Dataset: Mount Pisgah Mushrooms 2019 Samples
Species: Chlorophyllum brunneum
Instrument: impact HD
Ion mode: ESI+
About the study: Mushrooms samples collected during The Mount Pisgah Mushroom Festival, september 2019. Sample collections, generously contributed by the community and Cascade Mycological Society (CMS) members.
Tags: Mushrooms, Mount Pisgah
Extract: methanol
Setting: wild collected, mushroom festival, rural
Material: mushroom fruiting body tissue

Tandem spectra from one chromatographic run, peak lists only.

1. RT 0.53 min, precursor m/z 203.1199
```
  mass 74.063 | relInt 425
  mass 84.012 | relInt 10000
  mass 84.997 | relInt 1558
  mass 102.025 | relInt 515
  mass 114.027 | relInt 317
  mass 118.036 | relInt 393
  mass 130.024 | relInt 6113
  mass 146.035 | relInt 307
  mass 157.111 | relInt 604
  mass 186.092 | relInt 5049
  mass 187.095 | relInt 453
```

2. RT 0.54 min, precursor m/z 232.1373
```
  mass 84.013 | relInt 5522
  mass 84.997 | relInt 10000
  mass 89.011 | relInt 6860
  mass 96.014 | relInt 601
  mass 98.030 | relInt 870
  mass 124.049 | relInt 2637
  mass 130.024 | relInt 586
  mass 144.077 | relInt 877
  mass 170.059 | relInt 441
  mass 172.058 | relInt 1024
  mass 173.057 | relInt 843
  mass 190.076 | relInt 488
  mass 218.066 | relInt 1581
  mass 232.137 | relInt 800
```

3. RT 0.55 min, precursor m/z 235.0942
```
  mass 84.013 | relInt 8325
  mass 84.997 | relInt 510
  mass 89.011 | relInt 10000
  mass 90.014 | relInt 378
  mass 91.006 | relInt 456
  mass 96.014 | relInt 1109
  mass 98.030 | relInt 1317
  mass 106.039 | relInt 330
  mass 124.049 | relInt 4207
  mass 130.024 | relInt 843
  mass 141.077 | relInt 559
  mass 170.060 | relInt 480
  mass 172.057 | relInt 1034
  mass 218.066 | relInt 1901
```

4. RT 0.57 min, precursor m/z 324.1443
```
  mass 86.028 | relInt 1133
  mass 108.016 | relInt 1035
  mass 110.032 | relInt 790
  mass 120.054 | relInt 1514
  mass 124.049 | relInt 965
  mass 130.023 | relInt 531
  mass 136.013 | relInt 995
  mass 151.062 | relInt 603
  mass 152.047 | relInt 762
  mass 178.065 | relInt 10000
  mass 179.069 | relInt 833
  mass 194.084 | relInt 500
  mass 197.072 | relInt 645
  mass 198.056 | relInt 504
```

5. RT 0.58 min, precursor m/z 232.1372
```
  mass 84.013 | relInt 5088
  mass 84.997 | relInt 10000
  mass 89.011 | relInt 6050
  mass 96.014 | relInt 668
  mass 98.030 | relInt 967
  mass 124.049 | relInt 2954
  mass 130.023 | relInt 681
  mass 141.077 | relInt 401
  mass 144.077 | relInt 698
  mass 172.057 | relInt 801
  mass 173.058 | relInt 663
  mass 190.077 | relInt 694
  mass 218.066 | relInt 1616
  mass 232.138 | relInt 610
```

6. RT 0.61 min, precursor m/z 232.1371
```
  mass 84.012 | relInt 5723
  mass 84.997 | relInt 10000
  mass 89.011 | relInt 6299
  mass 96.014 | relInt 947
  mass 98.030 | relInt 820
  mass 124.048 | relInt 2751
  mass 127.006 | relInt 554
  mass 130.024 | relInt 767
  mass 144.077 | relInt 1010
  mass 172.057 | relInt 1001
  mass 173.056 | relInt 717
  mass 190.077 | relInt 1054
  mass 218.067 | relInt 1249
  mass 232.137 | relInt 670
```

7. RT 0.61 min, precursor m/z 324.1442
```
  mass 86.028 | relInt 1201
  mass 105.042 | relInt 537
  mass 108.016 | relInt 930
  mass 110.031 | relInt 817
  mass 124.049 | relInt 1207
  mass 130.024 | relInt 555
  mass 136.014 | relInt 914
  mass 151.063 | relInt 803
  mass 152.047 | relInt 749
  mass 178.065 | relInt 10000
  mass 179.068 | relInt 998
  mass 188.050 | relInt 636
  mass 197.072 | relInt 513
  mass 198.057 | relInt 497
```

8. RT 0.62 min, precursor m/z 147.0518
```
  mass 84.013 | relInt 10000
  mass 87.013 | relInt 911
  mass 89.008 | relInt 416
  mass 90.015 | relInt 677
  mass 91.023 | relInt 8887
  mass 92.027 | relInt 1001
  mass 102.025 | relInt 334
  mass 117.030 | relInt 6963
  mass 118.037 | relInt 8638
  mass 119.042 | relInt 859
  mass 130.024 | relInt 889
  mass 144.051 | relInt 645
  mass 145.059 | relInt 414
```

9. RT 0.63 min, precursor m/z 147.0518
```
  mass 84.012 | relInt 9507
  mass 84.997 | relInt 414
  mass 85.014 | relInt 308
  mass 87.013 | relInt 953
  mass 90.014 | relInt 376
  mass 91.023 | relInt 10000
  mass 92.026 | relInt 785
  mass 102.026 | relInt 372
  mass 117.029 | relInt 7158
  mass 118.037 | relInt 7061
  mass 119.040 | relInt 725
  mass 130.022 | relInt 800
  mass 144.051 | relInt 585
  mass 145.059 | relInt 497
```

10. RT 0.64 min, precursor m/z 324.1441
```
  mass 86.028 | relInt 1094
  mass 105.041 | relInt 1777
  mass 108.016 | relInt 975
  mass 110.032 | relInt 673
  mass 124.049 | relInt 1260
  mass 130.024 | relInt 642
  mass 136.014 | relInt 802
  mass 146.036 | relInt 951
  mass 151.062 | relInt 651
  mass 152.046 | relInt 584
  mass 178.065 | relInt 10000
  mass 179.067 | relInt 758
  mass 188.050 | relInt 2120
  mass 197.072 | relInt 644
```

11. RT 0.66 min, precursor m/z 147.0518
```
  mass 84.012 | relInt 9341
  mass 84.049 | relInt 391
  mass 85.016 | relInt 309
  mass 87.013 | relInt 1089
  mass 90.014 | relInt 608
  mass 91.023 | relInt 10000
  mass 92.027 | relInt 928
  mass 102.026 | relInt 358
  mass 117.030 | relInt 6235
  mass 118.037 | relInt 7979
  mass 119.041 | relInt 621
  mass 130.024 | relInt 441
  mass 144.051 | relInt 838
  mass 145.058 | relInt 653
```

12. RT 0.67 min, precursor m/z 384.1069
```
  mass 95.030 | relInt 362
  mass 136.036 | relInt 1089
  mass 146.036 | relInt 672
  mass 162.055 | relInt 2106
  mass 184.043 | relInt 552
  mass 188.048 | relInt 2229
  mass 192.031 | relInt 1030
  mass 206.048 | relInt 900
  mass 234.045 | relInt 1454
  mass 252.057 | relInt 10000
  mass 253.060 | relInt 1082
  mass 281.172 | relInt 718
  mass 384.106 | relInt 322
```

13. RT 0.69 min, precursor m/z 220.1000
```
  mass 90.024 | relInt 3564
  mass 95.020 | relInt 3948
  mass 97.994 | relInt 6235
  mass 105.040 | relInt 3137
  mass 108.016 | relInt 2708
  mass 124.049 | relInt 10000
  mass 137.083 | relInt 5151
  mass 142.061 | relInt 3550
  mass 146.045 | relInt 2410
  mass 158.037 | relInt 3000
  mass 184.076 | relInt 2700
  mass 185.064 | relInt 2330
  mass 186.069 | relInt 4285
  mass 202.086 | relInt 2751
```

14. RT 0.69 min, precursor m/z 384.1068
```
  mass 95.030 | relInt 363
  mass 136.037 | relInt 947
  mass 146.036 | relInt 546
  mass 162.055 | relInt 2141
  mass 184.043 | relInt 360
  mass 188.048 | relInt 1930
  mass 192.031 | relInt 1237
  mass 206.047 | relInt 996
  mass 234.045 | relInt 1328
  mass 252.057 | relInt 10000
  mass 253.060 | relInt 1071
  mass 281.172 | relInt 638
  mass 384.106 | relInt 372
```

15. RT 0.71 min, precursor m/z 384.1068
```
  mass 136.036 | relInt 1042
  mass 146.036 | relInt 413
  mass 162.055 | relInt 1962
  mass 188.046 | relInt 1545
  mass 192.031 | relInt 1304
  mass 206.048 | relInt 830
  mass 234.046 | relInt 1472
  mass 252.057 | relInt 10000
  mass 253.060 | relInt 1060
  mass 281.173 | relInt 609
  mass 384.106 | relInt 360
```

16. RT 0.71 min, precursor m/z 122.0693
```
  mass 77.006 | relInt 5518
  mass 78.010 | relInt 445
  mass 79.022 | relInt 3599
  mass 95.019 | relInt 2578
  mass 96.021 | relInt 328
  mass 103.025 | relInt 7500
  mass 104.029 | relInt 676
  mass 105.016 | relInt 3809
  mass 105.041 | relInt 10000
  mass 106.045 | relInt 1107
```

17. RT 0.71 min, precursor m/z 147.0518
```
  mass 84.012 | relInt 9458
  mass 85.017 | relInt 444
  mass 87.012 | relInt 859
  mass 89.007 | relInt 467
  mass 90.014 | relInt 570
  mass 91.023 | relInt 10000
  mass 92.028 | relInt 1169
  mass 116.028 | relInt 637
  mass 117.030 | relInt 7671
  mass 118.037 | relInt 8989
  mass 119.041 | relInt 896
  mass 130.024 | relInt 945
  mass 144.053 | relInt 524
  mass 145.059 | relInt 335
```

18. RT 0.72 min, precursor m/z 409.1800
```
  mass 144.056 | relInt 551
  mass 146.036 | relInt 2778
  mass 147.039 | relInt 318
  mass 159.068 | relInt 529
  mass 188.050 | relInt 10000
  mass 189.054 | relInt 1327
  mass 205.078 | relInt 1332
```

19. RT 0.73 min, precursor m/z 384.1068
```
  mass 136.036 | relInt 996
  mass 146.036 | relInt 500
  mass 162.055 | relInt 1891
  mass 188.046 | relInt 1445
  mass 192.031 | relInt 1177
  mass 206.048 | relInt 928
  mass 234.045 | relInt 1326
  mass 252.057 | relInt 10000
  mass 253.059 | relInt 1077
  mass 281.172 | relInt 454
  mass 384.106 | relInt 340
```

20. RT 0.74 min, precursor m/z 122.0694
```
  mass 77.006 | relInt 5366
  mass 78.010 | relInt 564
  mass 79.021 | relInt 3784
  mass 95.019 | relInt 2157
  mass 103.025 | relInt 7393
  mass 104.029 | relInt 993
  mass 105.015 | relInt 3760
  mass 105.041 | relInt 10000
  mass 106.019 | relInt 310
  mass 106.044 | relInt 1177
```

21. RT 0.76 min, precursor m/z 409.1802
```
  mass 144.056 | relInt 573
  mass 146.036 | relInt 2678
  mass 147.039 | relInt 304
  mass 159.069 | relInt 541
  mass 188.050 | relInt 10000
  mass 189.054 | relInt 1296
  mass 205.078 | relInt 1333
```

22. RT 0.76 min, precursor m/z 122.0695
```
  mass 77.006 | relInt 5620
  mass 78.009 | relInt 675
  mass 79.022 | relInt 3538
  mass 95.019 | relInt 2063
  mass 103.025 | relInt 7178
  mass 104.028 | relInt 1154
  mass 105.016 | relInt 4221
  mass 105.041 | relInt 10000
  mass 106.020 | relInt 553
  mass 106.044 | relInt 936
```

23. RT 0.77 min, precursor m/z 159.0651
```
  mass 83.029 | relInt 2681
  mass 84.013 | relInt 982
  mass 105.041 | relInt 994
  mass 113.043 | relInt 1938
  mass 115.026 | relInt 6445
  mass 117.030 | relInt 10000
  mass 118.035 | relInt 1008
  mass 130.039 | relInt 9077
  mass 131.043 | relInt 1053
  mass 132.054 | relInt 6147
  mass 140.025 | relInt 1467
  mass 142.040 | relInt 3608
  mass 143.048 | relInt 1169
  mass 159.067 | relInt 2119
```

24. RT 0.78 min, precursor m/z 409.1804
```
  mass 144.056 | relInt 591
  mass 146.036 | relInt 2935
  mass 147.039 | relInt 311
  mass 159.069 | relInt 530
  mass 188.050 | relInt 10000
  mass 189.054 | relInt 1346
  mass 205.078 | relInt 1381
```

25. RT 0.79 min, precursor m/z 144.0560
```
  mass 84.013 | relInt 1095
  mass 84.049 | relInt 1740
  mass 89.007 | relInt 1253
  mass 90.015 | relInt 637
  mass 91.023 | relInt 7229
  mass 115.026 | relInt 10000
  mass 116.030 | relInt 2285
  mass 117.030 | relInt 6975
  mass 118.037 | relInt 3905
  mass 127.028 | relInt 1184
  mass 128.024 | relInt 1218
  mass 141.032 | relInt 839
  mass 142.041 | relInt 3139
  mass 144.055 | relInt 7827
```

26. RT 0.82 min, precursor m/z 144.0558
```
  mass 84.012 | relInt 919
  mass 84.049 | relInt 1363
  mass 89.007 | relInt 1214
  mass 90.014 | relInt 807
  mass 91.023 | relInt 7274
  mass 92.027 | relInt 453
  mass 115.026 | relInt 10000
  mass 116.032 | relInt 2065
  mass 117.030 | relInt 7761
  mass 118.037 | relInt 3624
  mass 127.028 | relInt 1063
  mass 128.024 | relInt 1232
  mass 142.040 | relInt 3682
  mass 144.056 | relInt 8198
```

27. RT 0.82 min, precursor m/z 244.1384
```
  mass 83.017 | relInt 981
  mass 84.013 | relInt 378
  mass 84.997 | relInt 10000
  mass 86.002 | relInt 334
  mass 101.030 | relInt 442
  mass 130.023 | relInt 316
  mass 138.031 | relInt 314
  mass 144.077 | relInt 1028
  mass 166.028 | relInt 334
  mass 185.061 | relInt 1083
  mass 244.139 | relInt 831
```

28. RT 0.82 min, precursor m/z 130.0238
```
  mass 77.006 | relInt 2219
  mass 79.021 | relInt 553
  mass 84.012 | relInt 2792
  mass 89.006 | relInt 1217
  mass 90.014 | relInt 1503
  mass 91.023 | relInt 944
  mass 95.018 | relInt 663
  mass 102.016 | relInt 703
  mass 103.025 | relInt 4613
  mass 105.018 | relInt 1646
  mass 105.039 | relInt 1119
  mass 115.026 | relInt 3579
  mass 117.030 | relInt 10000
  mass 128.025 | relInt 618
```

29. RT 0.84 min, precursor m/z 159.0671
```
  mass 83.029 | relInt 1666
  mass 105.041 | relInt 794
  mass 113.043 | relInt 921
  mass 115.027 | relInt 6689
  mass 116.023 | relInt 1442
  mass 117.030 | relInt 10000
  mass 118.035 | relInt 1175
  mass 130.039 | relInt 9766
  mass 131.044 | relInt 1307
  mass 132.055 | relInt 8125
  mass 140.024 | relInt 833
  mass 142.040 | relInt 3464
  mass 143.045 | relInt 909
  mass 159.067 | relInt 1877
```

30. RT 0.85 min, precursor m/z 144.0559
```
  mass 84.013 | relInt 746
  mass 84.048 | relInt 646
  mass 89.008 | relInt 1127
  mass 90.016 | relInt 1021
  mass 91.023 | relInt 6870
  mass 115.026 | relInt 10000
  mass 116.030 | relInt 1826
  mass 117.030 | relInt 8291
  mass 118.037 | relInt 4341
  mass 127.028 | relInt 582
  mass 128.026 | relInt 901
  mass 141.032 | relInt 727
  mass 142.040 | relInt 3430
  mass 144.056 | relInt 7544
```
